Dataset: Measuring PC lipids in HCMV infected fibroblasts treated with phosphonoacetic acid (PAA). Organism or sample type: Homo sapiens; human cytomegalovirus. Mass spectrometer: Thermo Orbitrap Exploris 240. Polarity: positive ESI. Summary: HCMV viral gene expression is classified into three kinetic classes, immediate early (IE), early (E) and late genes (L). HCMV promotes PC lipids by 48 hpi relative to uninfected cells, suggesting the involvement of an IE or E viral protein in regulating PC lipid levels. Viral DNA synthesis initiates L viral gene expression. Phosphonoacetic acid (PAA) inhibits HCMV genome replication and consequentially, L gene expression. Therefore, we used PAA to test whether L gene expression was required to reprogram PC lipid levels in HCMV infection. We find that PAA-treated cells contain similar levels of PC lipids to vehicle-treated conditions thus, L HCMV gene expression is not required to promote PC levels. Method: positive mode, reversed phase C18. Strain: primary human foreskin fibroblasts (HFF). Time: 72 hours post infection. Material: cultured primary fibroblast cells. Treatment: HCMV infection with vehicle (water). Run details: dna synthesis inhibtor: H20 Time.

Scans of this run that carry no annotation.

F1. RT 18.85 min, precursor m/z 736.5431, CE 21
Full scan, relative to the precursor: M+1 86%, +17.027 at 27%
# major (>30%)
736.5419
# moderate (5-30%)
551.3273	607.3906	663.4505
# minor (<5%)
104.0423	495.2637	621.6269	704.0673

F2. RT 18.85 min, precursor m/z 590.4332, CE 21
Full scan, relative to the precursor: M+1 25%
# major (>30%)
102.1277
# moderate (5-30%)
78.1102	122.0747	145.9580	181.2152	574.4114	590.4316

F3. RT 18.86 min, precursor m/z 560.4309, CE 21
# major (>30%)
117.8419	170.1543	295.9675	329.7913	492.8654	524.8414

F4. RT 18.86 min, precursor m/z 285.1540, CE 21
# major (>30%)
116.9660	159.0130	201.0604	241.0912	243.1072	285.1538
# moderate (5-30%)
130.0698	164.0937	234.2586

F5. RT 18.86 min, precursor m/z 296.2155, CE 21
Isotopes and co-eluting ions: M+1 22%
# major (>30%)
207.1855	296.2154
# moderate (5-30%)
125.1072

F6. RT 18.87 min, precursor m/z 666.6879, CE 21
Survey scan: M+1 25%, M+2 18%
# major (>30%)
102.1277
# moderate (5-30%)
357.7101	497.2737	534.7112	565.5650	666.6882
# minor (<5%)
105.0284	264.7531	299.9525	320.0912	347.2454

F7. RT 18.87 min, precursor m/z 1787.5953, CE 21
# major (>30%)
212.0205	216.9330	479.0266	713.2120	733.5164	780.6882	1160.3428

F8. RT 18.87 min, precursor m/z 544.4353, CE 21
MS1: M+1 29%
# major (>30%)
64.9774	74.9918	78.0670	102.1280	227.0835	241.0307	261.1769	278.9612	410.0419	498.3776

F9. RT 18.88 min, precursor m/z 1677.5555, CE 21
# major (>30%)
170.9670	609.2280	860.5775	1339.6111

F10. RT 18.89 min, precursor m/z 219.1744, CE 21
# major (>30%)
219.1743
# minor (<5%)
67.9085	79.1089	110.8636	147.0243	152.1730	177.0907

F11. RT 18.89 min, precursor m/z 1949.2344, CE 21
# major (>30%)
231.0991	244.3530	263.9193	288.6296	606.6592	617.1219	738.3026	937.4040	949.5002	952.6801	1175.4243	1535.9834	1838.7576

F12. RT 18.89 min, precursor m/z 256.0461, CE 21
# major (>30%)
194.0092	256.0460

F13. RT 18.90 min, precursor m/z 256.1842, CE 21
# major (>30%)
256.1840
# minor (<5%)
125.1074	194.0092

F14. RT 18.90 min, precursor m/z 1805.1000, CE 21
# major (>30%)
165.3131	180.1067	206.9720	219.3234	231.8015	263.7673	557.4042	623.7811	864.3171	1178.4216

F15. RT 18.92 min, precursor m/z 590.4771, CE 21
# major (>30%)
102.1277
# moderate (5-30%)
95.0346	330.8435	393.4291

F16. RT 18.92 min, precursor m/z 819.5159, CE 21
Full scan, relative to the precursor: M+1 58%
# major (>30%)
87.0153	121.0555	156.1743	162.1588	296.0635	530.5673	751.8882

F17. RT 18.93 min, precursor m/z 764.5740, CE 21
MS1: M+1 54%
# major (>30%)
102.1276	764.5737

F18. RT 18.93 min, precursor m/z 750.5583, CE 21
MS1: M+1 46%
# major (>30%)
88.1120	750.5583

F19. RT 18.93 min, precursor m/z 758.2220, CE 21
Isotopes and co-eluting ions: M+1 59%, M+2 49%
# major (>30%)
102.1277	149.0451	221.0844	281.0512	282.0512	299.0618	300.0622	355.0701	356.0704	359.0294	415.0367	416.0373	429.0887	430.0905	504.1073
# moderate (5-30%)
360.0283	375.3329	503.1132

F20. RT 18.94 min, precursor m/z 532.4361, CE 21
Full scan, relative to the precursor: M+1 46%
# major (>30%)
73.4969	95.2849	97.6218	116.7318	142.1227	143.4123
# moderate (5-30%)
79.3682	80.7354	94.4544	96.4740	97.4601	100.6661	112.6279	192.1967	489.0132

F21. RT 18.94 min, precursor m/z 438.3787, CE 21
# major (>30%)
133.0858	165.8963	183.0311	239.1488	269.8604	332.9061	408.1669	420.3070	438.3783

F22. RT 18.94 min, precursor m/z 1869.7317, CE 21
# major (>30%)
180.6375	271.8781	342.0349	396.9715	422.3853	552.8792	572.6395	625.1030	644.7620	996.2963	1327.5831

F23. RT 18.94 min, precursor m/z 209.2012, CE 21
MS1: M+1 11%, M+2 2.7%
# major (>30%)
209.2011
# minor (<5%)
149.0233	167.0336

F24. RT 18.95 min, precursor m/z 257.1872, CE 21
# major (>30%)
257.1874
# minor (<5%)
51.0181	88.0759	102.8623	123.9672	138.1438	141.8207	195.0126	213.1386	214.1936	237.9332

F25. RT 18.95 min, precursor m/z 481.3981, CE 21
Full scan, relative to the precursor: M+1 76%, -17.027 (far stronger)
# major (>30%)
363.7898	381.8014	422.8398
# moderate (5-30%)
158.9643	202.0483	243.0835	246.8160	274.0916	283.1755	315.2289	315.8536	318.7924

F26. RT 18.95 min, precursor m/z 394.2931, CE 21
# major (>30%)
126.9874	182.1588	209.1174	311.7650	323.1467	330.9928	333.1561	394.2964

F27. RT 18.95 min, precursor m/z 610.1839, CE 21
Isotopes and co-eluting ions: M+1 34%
# major (>30%)
355.0696	610.1841
# moderate (5-30%)
191.9196	299.0618	310.7523	338.2717	537.5349

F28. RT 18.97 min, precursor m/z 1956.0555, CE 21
# major (>30%)
166.5564	169.2236	211.6845	350.7414	865.7740	1232.4092

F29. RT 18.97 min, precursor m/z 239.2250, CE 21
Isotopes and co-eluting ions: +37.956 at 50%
# major (>30%)
102.1277
# moderate (5-30%)
152.1348	222.2028

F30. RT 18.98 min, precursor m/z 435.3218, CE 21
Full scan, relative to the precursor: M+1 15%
# major (>30%)
97.1166	152.8062	156.1266	202.0897	274.0173	435.3264

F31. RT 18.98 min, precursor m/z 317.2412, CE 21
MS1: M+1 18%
# major (>30%)
102.1277
# moderate (5-30%)
52.3660	64.6841	67.6017	76.4234	128.6784

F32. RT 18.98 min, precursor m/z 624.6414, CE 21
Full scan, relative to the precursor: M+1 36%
# major (>30%)
88.1121	624.6353
# moderate (5-30%)
77.9951	89.0789	102.9010	128.0928	221.0841	239.0950	255.1212	255.1775	295.1040	513.2556	537.5356	565.5662

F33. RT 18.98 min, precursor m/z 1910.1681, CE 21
# major (>30%)
878.9797	1700.7146	1806.1372	1894.5214

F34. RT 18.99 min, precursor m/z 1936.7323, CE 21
# major (>30%)
221.1081	548.4943	572.1738	814.8469	1334.4397	1508.9269	1537.1982	1603.9160

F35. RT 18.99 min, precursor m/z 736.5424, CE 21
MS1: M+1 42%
# major (>30%)
736.5425
# moderate (5-30%)
495.2658	551.3273	607.3894	663.4564
# minor (<5%)
102.1277	385.0442	488.2990	525.1163	623.2867

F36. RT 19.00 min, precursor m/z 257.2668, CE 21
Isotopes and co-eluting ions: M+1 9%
# major (>30%)
257.2669
# minor (<5%)
103.1373	194.0090	195.0127	196.0054	198.1425

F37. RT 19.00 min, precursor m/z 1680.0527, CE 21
# major (>30%)
170.4734	173.2071	173.3106	194.8958	198.9418	284.6799	607.7432	1069.7974

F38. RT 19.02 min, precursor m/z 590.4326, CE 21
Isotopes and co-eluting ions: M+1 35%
# major (>30%)
102.1278
# moderate (5-30%)
63.9171	105.8598	128.9251	219.9353	340.9924	590.4295

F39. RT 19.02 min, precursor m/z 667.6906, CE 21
# major (>30%)
102.1276
# moderate (5-30%)
103.1311	109.9243	119.1325	219.0237	229.1670	296.9812	304.3359	326.0877	460.0808	667.6880

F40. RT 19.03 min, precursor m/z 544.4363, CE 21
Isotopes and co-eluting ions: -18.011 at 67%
# major (>30%)
71.0648	83.9909	158.9646	183.9971	202.0898	220.2451	241.8836	327.1752	537.4578

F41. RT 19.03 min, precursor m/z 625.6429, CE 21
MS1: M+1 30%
# major (>30%)
88.1120	513.2573
# moderate (5-30%)
89.1152	168.0463	220.0487	369.1000	431.5137	443.0068	457.1928	524.3069	595.5947	625.6427

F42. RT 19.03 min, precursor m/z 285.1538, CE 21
# major (>30%)
159.0132	201.0598	243.1071	285.1540
# moderate (5-30%)
95.1029	110.1460	116.9661	170.1205	208.7849	241.0910

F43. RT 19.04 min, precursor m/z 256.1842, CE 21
# major (>30%)
256.1840
# minor (<5%)
125.1073	194.0092

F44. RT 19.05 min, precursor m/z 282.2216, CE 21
# major (>30%)
282.2218
# minor (<5%)
51.9249	61.0256	103.9632	154.9255	238.2972	238.8118

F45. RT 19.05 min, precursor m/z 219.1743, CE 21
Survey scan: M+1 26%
# major (>30%)
219.1743
# minor (<5%)
50.9792	58.0393	60.9425

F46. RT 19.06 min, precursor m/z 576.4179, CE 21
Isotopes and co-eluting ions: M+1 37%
# major (>30%)
88.1120	102.1278	576.4181
# moderate (5-30%)
110.0781	182.9881

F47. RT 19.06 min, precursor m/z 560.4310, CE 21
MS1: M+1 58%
# major (>30%)
102.1277	140.9663	158.8746	170.1539	404.6680

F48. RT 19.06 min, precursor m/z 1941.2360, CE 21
# major (>30%)
158.7888	163.1535	184.0787	184.4695	213.2550	303.1824	360.5498	509.7773	1191.5162	1849.4606

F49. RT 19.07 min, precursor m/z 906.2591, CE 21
# major (>30%)
429.0883	906.2584
# moderate (5-30%)
103.0792	113.0569	173.0781	202.0896	215.9848	221.0853	225.1409	299.0623	355.0697	359.0291	396.8035	450.5238	622.7612	855.9695

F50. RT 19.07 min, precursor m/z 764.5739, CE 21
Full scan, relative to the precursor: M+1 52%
# major (>30%)
102.1277	764.5741

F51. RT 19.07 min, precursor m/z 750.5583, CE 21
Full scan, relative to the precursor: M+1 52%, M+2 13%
# major (>30%)
88.1120	750.5580
